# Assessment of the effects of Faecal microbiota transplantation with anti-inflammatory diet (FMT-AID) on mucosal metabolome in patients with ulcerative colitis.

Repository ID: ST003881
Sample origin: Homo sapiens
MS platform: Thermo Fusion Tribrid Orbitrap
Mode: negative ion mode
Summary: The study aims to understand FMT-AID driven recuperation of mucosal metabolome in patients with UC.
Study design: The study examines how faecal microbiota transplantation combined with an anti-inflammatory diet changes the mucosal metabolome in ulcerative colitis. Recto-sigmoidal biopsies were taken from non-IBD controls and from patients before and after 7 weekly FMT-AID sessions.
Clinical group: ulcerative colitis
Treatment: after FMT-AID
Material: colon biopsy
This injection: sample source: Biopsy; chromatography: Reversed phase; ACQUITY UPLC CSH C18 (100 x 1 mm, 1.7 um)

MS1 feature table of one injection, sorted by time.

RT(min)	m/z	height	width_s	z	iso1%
10.32	241.1811	1.9e5	9	1	14
10.32	740.5256	1.8e5	40	1	44
10.32	529.2819	1.5e5	5	-	-
10.32	509.2895	1.1e5	141	-	-
10.32	764.5260	6.7e4	42	1	38
10.32	571.4707	4.6e4	42	-	-
10.32	337.2004	4.5e4	7	-	-
10.32	564.3457	4.4e4	29	-	-
10.32	672.4990	4.0e4	37	1	36
10.32	401.2705	3.9e4	7	-	-
10.32	600.5223	3.9e4	37	-	-
10.32	870.5501	3.8e4	44	1	53
10.32	750.5870	2.9e4	37	-	-
10.32	173.9262	2.8e4	29	-	-
10.32	129.9363	2.8e4	29	-	-
10.32	640.4269	2.6e4	38	1	65
10.32	369.2287	2.3e4	12	-	-
10.32	906.6188	2.2e4	26	-	-
10.32	397.2275	2.2e4	151	-	-
10.32	555.2740	2.1e4	123	-	-
10.32	145.9235	2.0e4	28	-	-
10.32	480.3010	1.9e4	40	-	-
10.32	894.5510	1.2e4	12	-	-
10.35	544.4517	4.8e4	35	1	47
10.35	305.1894	4.3e4	9	-	-
10.35	400.3076	3.0e4	7	-	-
10.35	339.2543	2.2e4	24	-	-
10.35	171.9469	2.1e4	33	-	-
10.38	498.3562	1.4e5	9	-	-
10.38	389.2707	1.0e5	7	-	-
10.38	339.2155	8.8e4	7	-	-
10.38	435.2763	4.6e4	5	-	-
10.38	532.3422	2.1e4	7	-	-
10.38	337.1336	2.0e4	12	-	-
10.41	331.2052	7.1e4	7	-	-
10.41	448.2483	3.3e4	14	-	-
10.41	405.2058	3.0e4	7	-	-
10.41	536.3009	1.6e4	9	-	-
10.41	339.1646	1.3e4	9	-	-
10.44	291.1609	2.4e5	14	1	17
